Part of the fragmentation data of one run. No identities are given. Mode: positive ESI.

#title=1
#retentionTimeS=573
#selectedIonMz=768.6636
#m/z | RA
151.0774 | 0.46
184.0750 | 0.16
191.1038 | 0.30
205.1197 | 0.12
465.4103 | 0.12
466.4065 | 0.25
467.4063 | 0.37
468.4048 | 0.65
468.4212 | 0.19
469.4169 | 0.90
470.4115 | 0.19
470.4372 | 0.44
491.4107 | 0.64
494.4362 | 0.32
495.4316 | 0.19
496.4271 | 0.19
497.4269 | 0.26
521.4241 | 0.20
521.4639 | 0.72
522.4482 | 0.98
523.4420 | 0.33
524.4936 | 0.20
547.4575 | 0.47
549.4818 | 0.67
550.4711 | 0.77
551.4891 | 0.50
577.5119 | 0.76
578.4792 | 0.28
578.5282 | 1.00
579.5123 | 0.38
579.5279 | 0.17
607.5337 | 0.14
627.5117 | 0.29
627.5377 | 0.69
733.7272 | 0.62
751.6589 | 0.39

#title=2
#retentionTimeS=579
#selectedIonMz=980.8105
#m/z | RA
147.0663 | 0.03
207.0334 | 0.04
221.0804 | 0.09
222.0851 | 0.03
281.0499 | 0.14
282.0493 | 0.02
295.1018 | 0.03
341.0135 | 0.09
342.0256 | 0.02
355.0662 | 0.15
356.0601 | 0.04
356.0730 | 0.05
415.0345 | 0.02
429.0844 | 0.22
430.0885 | 0.07
503.0879 | 0.03
503.1089 | 0.12
504.1069 | 0.09
822.6579 | 0.05
822.6832 | 0.04
871.7150 | 0.03
895.6624 | 0.05
895.7258 | 0.03
895.7484 | 0.03
898.6954 | 0.23
903.7436 | 0.06
920.5894 | 0.03
920.6995 | 0.05
922.7070 | 0.04
922.7496 | 0.03
927.7924 | 0.02
945.7542 | 0.03
945.8315 | 0.02
964.2554 | 0.06
978.1326 | 0.03
980.8057 | 1.00

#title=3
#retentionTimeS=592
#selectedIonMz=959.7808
#m/z | RA
59.0629 | 0.02
599.5115 | 0.01
825.6678 | 0.01
874.7044 | 0.10
877.7124 | 0.01
899.6149 | 0.01
899.6912 | 0.16
899.7870 | 0.01
900.6766 | 0.01
901.6986 | 0.04
901.7314 | 0.02
942.7913 | 0.01
956.7573 | 0.01
956.8062 | 0.01
959.7899 | 1.00

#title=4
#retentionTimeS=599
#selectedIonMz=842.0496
#m/z | RA
88.1135 | 0.26
233.1869 | 0.21
577.5173 | 1.00
781.7858 | 0.78

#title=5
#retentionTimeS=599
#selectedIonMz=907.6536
#m/z | RA
262.2605 | 0.02
269.2254 | 0.02
293.2246 | 0.02
294.2375 | 0.03
299.2560 | 0.02
549.4780 | 0.04
560.4529 | 0.04
561.4872 | 0.16
561.5275 | 0.03
562.4891 | 0.29
575.4890 | 0.04
576.5042 | 0.06
584.5746 | 0.05
585.4759 | 0.04
585.5045 | 0.02
586.4856 | 0.02
592.5275 | 0.04
609.4620 | 0.07
610.4958 | 0.07
619.4915 | 0.04
627.4721 | 0.02
647.5139 | 0.04
648.4908 | 0.09
648.5249 | 0.03
650.5101 | 0.06
825.7051 | 0.02
849.6946 | 0.53
849.7681 | 0.03
875.7138 | 0.24
889.8115 | 0.16
889.8341 | 0.07
889.8766 | 0.03
890.6881 | 0.02
890.7211 | 0.10
890.7623 | 0.08
907.6608 | 1.00

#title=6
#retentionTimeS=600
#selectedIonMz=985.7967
#m/z | RA
59.0637 | 0.06
88.1121 | 0.14
89.1206 | 0.03
325.2105 | 0.03
621.4977 | 0.05
623.5023 | 0.03
639.5157 | 0.03
875.6993 | 0.06
899.7181 | 0.04
900.7072 | 0.67
903.7333 | 0.62
903.7744 | 0.03
917.6292 | 0.06
925.6540 | 0.18
925.7068 | 1.00
926.6691 | 0.06
927.7352 | 0.56
941.7034 | 0.04
941.7437 | 0.06
968.8303 | 0.03

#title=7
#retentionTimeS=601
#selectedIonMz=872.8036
#m/z | RA
261.2194 | 0.05
262.2247 | 0.05
263.2339 | 0.04
264.2406 | 0.02
313.2733 | 0.02
337.2749 | 0.02
338.2772 | 0.02
571.4707 | 0.04
572.4760 | 0.13
573.4850 | 0.39
574.4908 | 0.80
575.4957 | 0.94
576.5068 | 0.59
577.5095 | 0.63
597.4871 | 0.14
598.4909 | 0.49
599.4956 | 0.68
600.5073 | 0.34
601.5107 | 0.43
602.5201 | 0.06
603.5258 | 0.07
837.7241 | 0.15
854.7319 | 0.03
855.7347 | 1.00
869.9663 | 0.06

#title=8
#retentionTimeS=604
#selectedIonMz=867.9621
#m/z | RA
88.1127 | 1.00
89.1165 | 0.18
116.1535 | 0.15
549.4582 | 0.18
549.4896 | 0.25
552.4862 | 0.23
552.5095 | 0.23
562.7766 | 0.05
563.7979 | 0.51
564.7964 | 0.30
564.8242 | 0.05
577.5145 | 0.33
578.5151 | 0.28
579.5175 | 0.80
580.5275 | 0.71
580.5654 | 0.09
607.5615 | 0.19
610.8727 | 0.05
611.8726 | 0.24
613.8992 | 0.19
735.7069 | 0.05
799.6843 | 0.33
799.7068 | 0.17
825.6824 | 0.17
849.8356 | 0.11
850.7471 | 0.28
850.8027 | 0.23

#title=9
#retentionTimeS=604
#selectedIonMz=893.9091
#m/z | RA
88.1118 | 0.33
323.1023 | 0.20
549.4885 | 0.87
573.4838 | 0.25
576.3782 | 0.52
577.5057 | 0.25
578.5262 | 0.34
593.5225 | 0.19
597.4807 | 0.47
599.5093 | 0.24
604.5503 | 0.28
605.5456 | 0.65
606.5391 | 0.30
620.5251 | 0.26
621.4749 | 0.23
623.4909 | 0.33
825.6868 | 0.37
828.6562 | 1.00
828.6957 | 0.25
858.6924 | 0.48
858.7213 | 0.75
876.7153 | 0.55
876.7578 | 0.74
877.7090 | 0.22
893.9183 | 0.49

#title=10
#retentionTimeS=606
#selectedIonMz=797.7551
#m/z | RA
494.4411 | 0.05
495.4311 | 0.25
496.4409 | 0.52
497.4468 | 0.84
498.4462 | 0.51
521.4560 | 0.14
522.4561 | 0.50
523.4598 | 1.00
524.4619 | 0.91
525.4767 | 0.28
526.4846 | 0.22
549.4743 | 0.06
550.4850 | 0.28
551.4918 | 0.60
552.4951 | 0.47
553.5139 | 0.15
554.5093 | 0.04
577.5228 | 0.05
578.5181 | 0.27
579.5237 | 0.56
580.5280 | 0.65
607.5576 | 0.07
608.5562 | 0.07
780.7001 | 0.06
795.2076 | 0.04

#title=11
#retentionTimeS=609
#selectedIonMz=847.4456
#m/z | RA
237.2218 | 0.02
263.2368 | 0.05
264.2398 | 0.02
547.4709 | 0.55
548.4730 | 0.66
549.4855 | 0.90
550.4883 | 1.00
573.4859 | 0.55
574.4894 | 0.74
575.5013 | 0.55
576.5042 | 0.73
578.5180 | 0.03
601.5173 | 0.46
602.5203 | 0.72
603.5279 | 0.02
604.5354 | 0.04
812.7172 | 0.05
829.7233 | 0.04
830.7284 | 0.28
845.0399 | 0.04

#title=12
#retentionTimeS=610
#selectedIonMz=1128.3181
#m/z | RA
207.0326 | 0.01
221.0833 | 0.03
281.0515 | 0.03
295.0990 | 0.01
341.0239 | 0.01
355.0688 | 0.10
369.1238 | 0.01
400.9818 | 0.01
415.0363 | 0.01
429.0891 | 0.11
503.1059 | 0.04
1111.3026 | 0.03
1128.3169 | 1.00

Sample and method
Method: positive mode QTOF lipidomics
Run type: pooled QC
Dataset: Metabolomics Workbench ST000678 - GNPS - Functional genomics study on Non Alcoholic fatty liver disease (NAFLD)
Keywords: Metabolomics Workbench, ST000678, MS analysis
